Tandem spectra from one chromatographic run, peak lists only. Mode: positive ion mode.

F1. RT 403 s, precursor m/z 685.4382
685.4393:100
519.2565:7
600.4362:4
607.4053:2
622.4195:2
683.4634:2
601.4344:2
184.8637:2
341.1900:1
413.2501:1

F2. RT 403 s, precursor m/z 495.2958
495.2957:100
493.3693:16
413.2598:6
160.0407:4
195.0605:4
134.9690:3
493.2609:3
219.0403:3
412.1559:3
121.0222:2

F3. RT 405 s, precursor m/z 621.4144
621.4129:100
540.0049:16
477.9831:6
558.0193:3
393.9600:3
415.9670:3
455.9804:3
541.0060:2
475.9833:2
264.1546:2

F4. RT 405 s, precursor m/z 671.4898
671.4870:100
335.2056:12
669.4665:11
195.0572:8
391.2392:4
184.8600:4
669.4127:3
507.3896:3
668.4489:3
668.5059:3

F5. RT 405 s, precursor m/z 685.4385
685.4402:100
600.4302:5
519.2529:4
683.4797:3
520.2557:3
195.0591:2
622.4117:2
683.4107:2
638.5096:1
683.5267:1

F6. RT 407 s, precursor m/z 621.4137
621.4132:100
540.0021:4
477.9852:2
558.0222:1
475.9859:1
619.4659:1
541.0067:1
618.4182:1
195.0670:1
295.0986:1

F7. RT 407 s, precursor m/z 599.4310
293.1361:100
311.1475:54
265.1393:44
519.2581:30
265.1018:28
294.1399:25
161.0266:20
324.1810:19
145.0651:18
580.4342:14

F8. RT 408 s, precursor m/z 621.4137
621.4139:100
540.0035:4
558.0188:2
477.9871:2
619.4363:1
475.9825:1
293.1359:1
393.9556:1
331.9398:1
455.9766:1

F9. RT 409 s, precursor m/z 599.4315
293.1368:100
311.1480:63
265.1376:52
519.2563:51
324.1803:45
265.1027:40
161.0260:30
294.1394:30
145.0651:23
174.0605:18

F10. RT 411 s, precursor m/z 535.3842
535.3846:100
282.2613:3
184.8583:2
174.0272:2
195.0559:2
395.1831:1
533.2738:1
533.3497:1
134.9643:1
532.4040:1

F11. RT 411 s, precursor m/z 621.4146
621.4124:100
539.9998:23
477.9844:8
619.4398:8
293.1370:7
393.9572:6
558.0177:6
413.9695:5
475.9929:5
184.8608:5

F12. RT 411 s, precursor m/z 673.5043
673.5049:100
671.4886:9
337.2215:8
393.2520:4
521.4003:2
176.0362:2
195.0573:1
338.2227:1
671.3761:1
346.7692:1

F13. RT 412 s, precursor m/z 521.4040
521.4037:100
519.2577:13
519.3970:1
195.0605:1

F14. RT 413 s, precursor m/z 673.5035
673.5021:100
337.2206:7
671.4882:5
393.2504:5
521.4014:3
176.0393:2
522.4088:2
338.2258:2
394.2534:1
173.0479:1

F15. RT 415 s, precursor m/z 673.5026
673.5029:100
671.4880:13
337.2225:7
521.4036:6
393.2509:5
176.0381:3
522.4025:3
670.4811:3
173.0495:2
337.2652:1

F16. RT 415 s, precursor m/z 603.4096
521.4035:100
522.4075:36
543.3868:30
519.2562:9
544.3867:8
523.4084:6

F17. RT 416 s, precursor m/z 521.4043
521.4054:100
519.2576:24

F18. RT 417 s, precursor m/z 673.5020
673.5041:100
671.4866:14
670.4722:5
521.3980:4
195.0631:4
393.2440:3
394.2531:3
337.2191:3
535.3830:3
522.4107:2

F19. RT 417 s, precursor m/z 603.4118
521.4023:100
519.2589:50
543.3857:38
522.4079:30
601.4636:10
520.2642:10
544.3910:9
600.4536:8
184.8588:7
523.4039:6

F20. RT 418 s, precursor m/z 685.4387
685.4385:100
521.4009:7
519.2608:3
522.4050:2
639.4932:2
520.2604:1
683.4989:1
543.3859:1
640.4948:1
682.5117:1

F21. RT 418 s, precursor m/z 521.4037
521.4037:100
519.2579:66
357.2621:6

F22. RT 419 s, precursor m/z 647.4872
647.4867:100
645.4766:8
391.2379:7
335.2072:7
184.8580:3
104.9505:3
644.5277:3
221.0864:2
195.0544:2
644.4290:2

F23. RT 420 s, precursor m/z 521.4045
521.4052:100
519.2567:74
184.8595:9
519.3574:4

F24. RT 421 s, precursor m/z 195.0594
138.0290:100
195.0589:32
110.0287:25
123.0023:17
83.0107:7
139.0321:6
108.9959:4

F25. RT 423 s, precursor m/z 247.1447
124.0462:100
184.8596:19
148.0550:15
165.0815:14
107.0175:9
245.0916:6
125.0474:5

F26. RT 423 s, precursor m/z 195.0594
138.0288:100
195.0593:29
110.0285:25
123.0026:12
139.0311:8
83.0115:5
108.9970:4

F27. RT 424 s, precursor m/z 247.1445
124.0478:100
148.0525:21
184.8555:12
165.0817:11
107.0174:9
107.9242:7
162.9626:6
125.0524:5
166.9769:5

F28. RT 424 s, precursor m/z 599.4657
599.4623:100
519.2584:61
521.4025:25
520.2554:18
319.2086:16
184.8590:15
134.9632:8
597.4978:8
522.4133:7
597.4575:5

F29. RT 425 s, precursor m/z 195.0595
138.0287:100
195.0593:25
110.0286:23
123.0029:13
139.0317:7
83.0110:5

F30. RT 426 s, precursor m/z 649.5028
649.5037:100
647.4837:9
337.2208:6
393.2500:5
184.8615:1
313.2551:1
580.4370:1
338.2251:1
337.2598:1
647.3602:1

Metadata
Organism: Pseudomonas fluorescens
Mass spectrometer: impact HD
Study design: Bacterial strains (Paenibacillus peoriae, Pseudomonas fluorescens and an unknown Paenibacillus) were grown on ground coffee and sampled over a time course of 0 to 7 days. Coffee without inoculum serves as a matrix control.
Sample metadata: extract: 50% methanol in water; material: ground coffee culture extract; time: day 2
Data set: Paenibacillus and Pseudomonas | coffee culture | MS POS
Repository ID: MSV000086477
